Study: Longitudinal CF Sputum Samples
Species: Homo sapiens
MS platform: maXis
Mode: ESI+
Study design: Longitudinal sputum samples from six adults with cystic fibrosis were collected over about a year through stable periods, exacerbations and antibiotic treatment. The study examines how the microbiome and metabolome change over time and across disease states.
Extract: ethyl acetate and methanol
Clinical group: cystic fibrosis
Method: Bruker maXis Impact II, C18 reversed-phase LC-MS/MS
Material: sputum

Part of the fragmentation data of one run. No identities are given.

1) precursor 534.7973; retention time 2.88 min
70.060: 41
98.056: 17
110.069: 13
126.053: 34
127.084: 100
129.100: 12
155.080: 83
167.114: 9
195.116: 24
226.123: 10
244.129: 33
252.136: 26
283.175: 32
312.180: 10
323.176: 9
380.231: 43
477.286: 21
526.299: 11

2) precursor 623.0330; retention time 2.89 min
70.058: 12
289.946: 15
331.956: 13
333.945: 11
351.972: 10
393.979: 24
413.977: 11
415.971: 27
455.986: 32
457.982: 16
475.991: 36
477.993: 45
494.010: 9
540.006: 100
541.005: 22
558.014: 56
559.020: 10
623.035: 98

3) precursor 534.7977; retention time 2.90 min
70.060: 40
98.055: 15
126.052: 32
127.084: 100
129.100: 21
147.072: 10
155.080: 88
167.116: 19
195.111: 26
226.115: 12
244.131: 38
252.134: 15
283.177: 33
312.183: 10
380.232: 47
381.231: 11
477.284: 20
526.300: 14

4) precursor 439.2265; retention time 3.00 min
70.060: 42
72.076: 38
86.093: 12
110.069: 100
111.071: 13
129.100: 18
143.117: 30
156.078: 14
162.101: 10
199.105: 17
215.140: 45
221.105: 13
227.106: 19
295.105: 10
354.181: 13
356.148: 20
378.143: 16
396.154: 15

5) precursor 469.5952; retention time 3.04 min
70.060: 61
98.056: 40
102.051: 9
112.085: 11
126.054: 10
127.084: 100
128.087: 14
129.099: 23
136.073: 71
155.081: 51
156.087: 10
167.118: 10
195.115: 14
226.116: 9
252.140: 14
309.192: 18
432.746: 10
449.255: 14

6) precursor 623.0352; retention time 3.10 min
70.061: 10
136.074: 7
155.080: 8
248.985: 7
289.944: 7
311.958: 9
329.958: 7
351.962: 11
353.964: 8
393.970: 16
413.980: 19
415.978: 14
455.987: 26
475.993: 27
477.989: 35
540.009: 100
558.019: 35
623.033: 84

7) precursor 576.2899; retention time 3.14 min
70.061: 8
84.078: 18
86.094: 18
110.069: 100
129.099: 24
130.084: 18
147.112: 15
175.069: 8
185.091: 7
201.121: 8
213.086: 7
234.142: 16
274.102: 11
320.174: 16
321.177: 23
348.169: 42
349.165: 10
371.159: 10

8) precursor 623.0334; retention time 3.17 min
70.061: 8
203.105: 9
289.942: 11
331.956: 18
351.962: 13
352.946: 7
393.972: 31
413.981: 17
415.971: 12
455.993: 19
475.996: 33
477.992: 54
495.171: 7
540.007: 100
541.009: 16
558.015: 38
559.010: 10
623.033: 93

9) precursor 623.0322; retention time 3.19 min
70.060: 12
129.100: 7
267.941: 8
269.939: 9
289.942: 12
331.958: 10
351.961: 14
393.965: 18
413.983: 13
415.975: 19
455.987: 23
475.994: 24
477.992: 32
478.994: 10
540.007: 86
541.012: 12
558.018: 26
623.034: 100

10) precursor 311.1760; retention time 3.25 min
70.060: 8
84.078: 7
86.092: 9
102.054: 4
110.067: 15
112.085: 9
115.087: 8
120.078: 100
129.100: 7
130.087: 5
156.074: 11
173.093: 5
175.120: 6
197.129: 5
232.140: 13
271.177: 5
286.176: 5

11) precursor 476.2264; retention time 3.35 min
84.079: 7
86.092: 50
91.050: 8
102.052: 15
110.064: 7
120.079: 18
129.098: 13
136.074: 11
147.112: 13
155.116: 9
156.101: 9
187.069: 19
201.124: 100
202.126: 19
215.138: 13
217.087: 9
234.122: 7
294.182: 13

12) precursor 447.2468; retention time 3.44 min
72.075: 9
84.040: 9
86.092: 32
102.052: 9
110.071: 6
113.068: 4
118.083: 8
129.099: 7
136.077: 5
173.129: 100
174.131: 9
183.111: 37
201.122: 24
215.131: 4
229.119: 44
230.123: 8
330.166: 4

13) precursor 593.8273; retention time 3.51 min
74.055: 22
84.040: 54
84.077: 94
86.093: 46
101.068: 41
102.052: 34
118.083: 54
129.100: 70
183.113: 59
197.165: 22
214.192: 24
229.119: 100
230.117: 45
241.082: 27
242.153: 29
406.739: 33
455.335: 26
483.330: 35

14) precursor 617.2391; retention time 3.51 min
86.092: 65
120.079: 30
166.086: 48
185.164: 100
186.088: 15
186.165: 15
202.084: 20
203.065: 12
213.161: 24
229.115: 16
230.078: 16
276.138: 13
277.120: 23
286.102: 14
294.147: 15
314.099: 22
477.989: 19
540.014: 23

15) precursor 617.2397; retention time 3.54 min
70.060: 25
86.092: 100
101.068: 35
120.081: 43
129.102: 23
136.072: 27
143.118: 30
166.086: 26
171.114: 42
185.165: 69
231.110: 25
240.133: 28
327.172: 26
358.208: 33
413.978: 34
477.980: 29
540.007: 99
558.016: 23

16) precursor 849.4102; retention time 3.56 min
110.069: 61
213.088: 14
256.094: 9
290.175: 10
314.137: 15
320.173: 31
348.168: 80
349.175: 15
371.156: 8
484.243: 15
502.254: 57
503.256: 19
560.251: 22
621.302: 9
661.291: 11
675.988: 8
808.002: 26
849.406: 100

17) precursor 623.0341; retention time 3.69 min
120.080: 9
136.065: 8
233.131: 8
331.962: 17
349.972: 7
393.974: 14
395.967: 10
411.979: 8
413.975: 23
415.975: 17
455.990: 19
475.997: 43
477.993: 45
540.006: 100
541.017: 9
558.015: 35
559.020: 12
623.034: 95

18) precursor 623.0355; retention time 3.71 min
86.092: 7
110.062: 9
289.938: 12
331.955: 16
351.964: 11
362.173: 6
371.962: 8
393.977: 28
413.979: 20
415.973: 9
455.987: 26
475.995: 30
477.990: 55
478.993: 8
540.007: 100
541.012: 8
558.017: 30
623.032: 92

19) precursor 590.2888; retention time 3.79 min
70.060: 14
86.093: 20
102.052: 15
110.069: 18
136.074: 100
137.075: 15
165.054: 23
182.082: 41
193.096: 21
194.098: 11
239.112: 96
240.112: 16
265.120: 11
278.123: 12
322.152: 50
340.164: 41
421.225: 19
439.234: 20

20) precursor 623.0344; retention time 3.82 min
86.093: 14
120.080: 15
233.166: 11
269.938: 11
331.959: 21
351.961: 13
393.973: 21
413.975: 19
415.973: 17
455.986: 19
457.981: 11
475.997: 18
477.989: 31
478.983: 11
540.007: 100
541.015: 9
558.019: 33
623.033: 77

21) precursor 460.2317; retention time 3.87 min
72.076: 32
84.077: 87
86.092: 37
118.084: 48
127.086: 13
129.100: 59
130.062: 91
131.067: 19
152.067: 19
159.090: 100
160.091: 15
173.091: 17
187.107: 41
197.163: 27
224.174: 14
233.113: 17
286.142: 15
414.234: 19

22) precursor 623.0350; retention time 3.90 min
110.068: 10
120.079: 14
129.101: 14
136.073: 10
240.136: 10
290.928: 7
331.953: 10
393.973: 23
413.978: 16
415.977: 20
455.995: 12
457.986: 12
475.992: 27
477.990: 40
540.008: 100
541.010: 16
558.022: 23
623.034: 79

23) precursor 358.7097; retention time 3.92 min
70.060: 15
86.093: 39
87.050: 9
113.069: 16
116.067: 22
120.076: 18
128.104: 10
173.128: 100
174.132: 9
185.100: 26
194.129: 9
195.115: 14
237.135: 32
238.136: 9
254.161: 32
255.165: 9
259.157: 18
263.141: 9

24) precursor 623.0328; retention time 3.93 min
86.094: 10
136.073: 8
201.123: 12
231.098: 7
269.938: 8
289.946: 7
290.927: 8
331.954: 26
393.975: 39
413.980: 16
415.969: 8
455.987: 20
475.997: 20
477.989: 34
540.006: 100
541.017: 10
558.016: 32
623.030: 77

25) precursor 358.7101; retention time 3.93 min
70.061: 22
86.092: 54
87.052: 10
113.068: 16
115.083: 9
116.067: 21
120.078: 12
128.105: 10
173.127: 100
174.132: 7
185.103: 36
194.128: 11
195.112: 16
237.135: 31
254.163: 40
259.155: 26
263.140: 12
272.174: 6

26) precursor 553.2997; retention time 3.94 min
70.060: 7
72.078: 10
86.094: 36
116.068: 28
120.081: 9
127.085: 7
129.101: 31
159.079: 10
187.069: 10
198.087: 8
201.123: 25
229.111: 9
229.156: 16
297.156: 100
298.160: 15
306.145: 10
325.152: 26
326.152: 9

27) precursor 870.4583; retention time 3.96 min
186.086: 12
213.088: 23
215.137: 12
270.108: 28
287.138: 46
301.112: 15
370.171: 24
380.157: 12
398.168: 100
399.170: 18
469.244: 15
497.239: 59
611.314: 16
622.282: 13
628.331: 69
629.332: 36
640.294: 17
739.358: 13

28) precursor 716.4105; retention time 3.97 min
120.078: 9
129.100: 18
159.074: 26
166.085: 20
187.071: 67
213.089: 11
223.108: 10
230.115: 15
240.136: 16
258.109: 100
258.143: 11
259.117: 11
284.125: 9
329.150: 10
342.131: 20
470.222: 21
569.294: 30
716.402: 20

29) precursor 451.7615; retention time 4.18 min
72.078: 7
86.092: 43
115.087: 7
120.079: 9
128.105: 11
173.128: 100
174.129: 8
185.103: 22
195.117: 8
212.144: 7
237.137: 36
254.160: 57
259.156: 10
293.161: 9
302.178: 15
373.238: 13
384.204: 9
401.231: 19

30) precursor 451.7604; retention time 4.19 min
70.061: 17
86.093: 37
113.068: 7
120.078: 8
128.104: 8
173.128: 100
174.130: 10
185.102: 23
195.112: 7
201.120: 7
237.136: 25
254.161: 46
255.163: 6
259.157: 8
302.173: 13
373.235: 14
384.205: 10
401.231: 13

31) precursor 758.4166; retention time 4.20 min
70.060: 6
86.092: 8
129.101: 5
173.094: 10
187.107: 100
188.111: 12
199.108: 4
201.088: 6
288.154: 16
357.141: 4
508.769: 4

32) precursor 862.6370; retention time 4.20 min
70.062: 6
86.093: 22
95.057: 4
112.084: 8
115.084: 7
120.078: 27
130.062: 13
136.074: 29
141.101: 11
159.090: 34
160.095: 7
191.120: 5
850.142: 5
854.392: 7
856.882: 6
857.636: 5
860.882: 60
861.137: 100

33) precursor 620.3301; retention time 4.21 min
86.093: 39
116.066: 26
136.074: 46
201.122: 52
202.129: 22
229.119: 83
230.123: 19
279.134: 25
280.141: 16
342.199: 17
343.204: 17
393.970: 19
413.975: 25
415.975: 14
475.993: 24
477.989: 54
540.006: 100
558.020: 52

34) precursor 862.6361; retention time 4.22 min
70.061: 25
86.092: 56
95.058: 11
112.084: 18
120.078: 43
130.063: 26
132.080: 13
136.074: 67
159.090: 75
191.119: 14
300.175: 14
850.132: 11
850.374: 15
854.390: 17
856.386: 14
856.883: 13
860.883: 72
861.131: 100

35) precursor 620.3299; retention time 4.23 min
70.059: 10
86.093: 14
120.080: 8
136.076: 14
201.122: 13
229.118: 9
287.951: 10
289.946: 11
331.961: 9
393.976: 21
413.978: 11
415.983: 11
455.988: 21
475.994: 28
477.992: 34
540.007: 100
541.007: 16
558.015: 34

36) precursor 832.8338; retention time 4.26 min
70.060: 10
86.092: 8
229.155: 100
230.157: 13
245.079: 10
340.150: 6
360.104: 9
425.127: 5
442.152: 6
455.179: 19
456.185: 4
541.227: 8
656.257: 6
699.238: 6

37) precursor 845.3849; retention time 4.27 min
70.061: 32
86.093: 33
101.067: 13
112.085: 15
115.084: 13
120.079: 61
130.062: 21
136.074: 77
141.101: 20
159.091: 100
191.120: 10
229.154: 63
808.005: 12
839.875: 12
843.124: 35
843.377: 74
843.627: 79
843.876: 57

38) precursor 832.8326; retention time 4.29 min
70.061: 9
72.072: 7
86.092: 13
110.070: 8
229.118: 8
229.155: 100
230.156: 15
245.083: 6
312.161: 7
340.152: 9
360.109: 7
442.149: 5
455.180: 21
456.179: 5
540.139: 6
541.232: 14
656.250: 7
699.240: 6

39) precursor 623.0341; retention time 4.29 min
186.961: 10
245.076: 11
274.937: 9
291.943: 9
331.960: 16
358.150: 11
393.971: 14
413.986: 9
414.976: 9
415.974: 19
455.983: 23
457.984: 9
475.996: 21
477.993: 33
540.006: 100
541.009: 12
558.015: 43
623.033: 98

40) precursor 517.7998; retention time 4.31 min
84.040: 28
84.077: 26
86.092: 36
90.051: 14
102.052: 41
120.078: 100
121.082: 11
129.100: 34
173.128: 83
177.102: 22
201.086: 59
201.123: 45
228.134: 10
228.172: 16
231.152: 10
242.152: 14
370.245: 11
481.315: 11

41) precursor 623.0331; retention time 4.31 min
120.079: 9
265.945: 11
329.961: 9
331.954: 17
351.964: 14
393.971: 19
413.980: 22
415.973: 12
455.987: 26
457.982: 10
475.997: 41
477.991: 47
479.002: 14
494.006: 10
540.005: 95
541.008: 11
558.017: 53
623.034: 100

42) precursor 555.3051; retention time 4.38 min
70.061: 11
86.093: 100
110.068: 13
136.073: 10
138.065: 8
166.062: 13
197.124: 8
203.139: 22
207.125: 43
215.138: 36
235.120: 94
236.116: 12
370.186: 15
398.184: 24
431.235: 16
459.238: 14
470.302: 8
477.247: 24

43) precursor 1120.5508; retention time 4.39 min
223.109: 9
251.101: 10
287.136: 10
370.173: 10
380.150: 56
381.154: 12
398.169: 40
493.229: 17
497.234: 31
498.244: 16
628.333: 100
629.334: 44
630.337: 11
741.424: 10
742.417: 16
890.390: 14
989.457: 13
1120.554: 28

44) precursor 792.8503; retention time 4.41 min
86.093: 6
216.098: 11
227.061: 5
229.116: 5
229.155: 100
230.156: 12
245.082: 8
340.151: 6
342.089: 5
360.106: 9
455.181: 18
456.180: 9
460.168: 8
461.173: 5
559.232: 6
584.229: 11
585.223: 5
699.244: 9

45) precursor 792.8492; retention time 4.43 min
70.061: 19
86.092: 16
199.073: 8
216.098: 8
227.063: 8
229.155: 100
230.163: 15
245.075: 13
298.140: 9
340.150: 13
342.089: 7
360.107: 28
373.139: 11
443.142: 8
455.176: 35
559.249: 8
699.254: 18
700.253: 8

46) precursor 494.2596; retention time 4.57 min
86.092: 95
90.052: 12
110.068: 97
136.074: 42
166.061: 18
167.091: 12
197.104: 37
203.138: 12
207.126: 16
208.074: 16
225.098: 100
226.100: 16
235.121: 37
240.169: 13
285.137: 15
372.165: 51
398.182: 12
410.711: 11

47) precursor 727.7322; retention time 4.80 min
86.092: 33
101.067: 6
120.078: 34
136.074: 21
143.122: 6
187.144: 100
188.145: 15
215.138: 15
230.079: 13
249.161: 8
265.119: 7
330.164: 8
349.153: 18
377.145: 20
389.216: 11
444.220: 6
462.237: 6
506.268: 6

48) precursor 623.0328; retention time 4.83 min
120.080: 7
248.983: 7
329.962: 10
331.952: 18
351.953: 7
353.965: 8
373.969: 8
393.972: 23
395.971: 6
413.979: 13
415.975: 16
455.986: 25
475.993: 18
477.992: 36
540.006: 100
541.010: 19
558.018: 39
623.033: 80

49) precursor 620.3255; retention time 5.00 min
86.092: 12
120.079: 9
207.111: 33
235.108: 15
289.940: 8
331.958: 13
349.965: 8
351.959: 13
393.973: 20
413.980: 20
415.971: 16
455.987: 20
475.997: 32
477.995: 42
478.991: 8
540.010: 100
541.011: 23
558.021: 42

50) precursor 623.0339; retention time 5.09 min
287.962: 7
289.942: 8
293.129: 7
331.957: 22
333.950: 8
393.966: 19
395.972: 7
413.974: 12
415.977: 9
455.991: 23
457.986: 7
475.996: 19
477.990: 30
540.008: 90
541.015: 10
558.019: 27
559.027: 12
623.033: 100

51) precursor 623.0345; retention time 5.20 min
86.092: 11
129.102: 9
187.141: 17
307.155: 9
331.955: 12
351.967: 17
352.954: 10
393.968: 28
413.982: 25
415.973: 16
455.989: 21
475.996: 27
477.994: 39
478.993: 10
540.006: 81
541.007: 21
558.016: 41
623.032: 100

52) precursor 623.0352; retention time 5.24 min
120.079: 8
287.943: 10
309.135: 8
331.952: 8
352.946: 8
393.980: 8
413.973: 16
415.972: 16
416.960: 8
455.988: 13
475.994: 31
477.990: 32
494.003: 10
495.992: 7
540.006: 87
541.015: 14
558.021: 28
623.034: 100

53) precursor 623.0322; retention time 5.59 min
291.938: 13
305.144: 7
323.148: 10
333.949: 7
349.965: 7
351.963: 16
371.969: 9
373.965: 9
393.973: 26
413.983: 22
415.978: 13
416.970: 8
475.998: 36
477.994: 31
540.009: 100
541.003: 14
558.011: 36
623.032: 83

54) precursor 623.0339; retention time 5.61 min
137.049: 9
289.948: 13
291.938: 11
311.952: 9
331.950: 10
351.962: 14
353.958: 9
393.970: 27
413.977: 8
415.970: 8
455.991: 31
475.992: 29
477.990: 39
478.994: 9
540.007: 98
541.005: 16
558.014: 44
623.033: 100

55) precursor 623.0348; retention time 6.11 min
123.039: 22
125.989: 9
287.949: 12
289.947: 8
329.956: 8
331.954: 12
333.954: 10
337.162: 12
393.974: 23
413.981: 12
415.974: 19
455.988: 23
475.993: 17
477.994: 46
540.006: 100
541.011: 14
558.018: 28
623.034: 99

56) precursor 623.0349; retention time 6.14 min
253.144: 8
291.124: 9
323.147: 10
349.971: 10
351.957: 8
393.973: 24
413.981: 21
415.978: 28
455.988: 20
475.993: 34
477.997: 21
540.008: 95
541.008: 8
558.020: 36
559.013: 10
623.034: 100

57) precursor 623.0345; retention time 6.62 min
99.990: 8
123.039: 9
223.092: 10
289.939: 16
290.928: 8
291.938: 12
323.154: 9
353.955: 9
393.971: 21
413.975: 18
415.967: 11
455.992: 20
475.996: 20
477.989: 58
540.005: 100
541.011: 14
558.014: 35
623.034: 78

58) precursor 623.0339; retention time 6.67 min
237.109: 13
267.117: 11
269.939: 10
287.947: 13
329.959: 12
331.961: 10
333.955: 12
351.958: 17
393.969: 30
413.971: 17
455.988: 20
457.984: 11
476.001: 38
477.991: 35
540.006: 88
558.020: 39
559.018: 10
623.030: 100

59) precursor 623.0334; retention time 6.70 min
123.078: 11
137.049: 8
223.094: 8
251.127: 9
333.952: 8
351.971: 8
393.974: 26
413.975: 16
415.968: 14
455.997: 16
457.987: 8
475.995: 22
477.990: 45
540.006: 100
541.018: 15
558.020: 52
559.020: 8
623.033: 78

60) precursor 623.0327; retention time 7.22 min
123.038: 11
123.080: 11
209.072: 14
277.138: 10
291.940: 15
323.151: 13
325.164: 16
329.960: 10
331.950: 15
393.970: 23
413.978: 12
455.989: 15
475.998: 15
477.988: 33
540.006: 96
541.010: 11
558.025: 20
623.033: 100
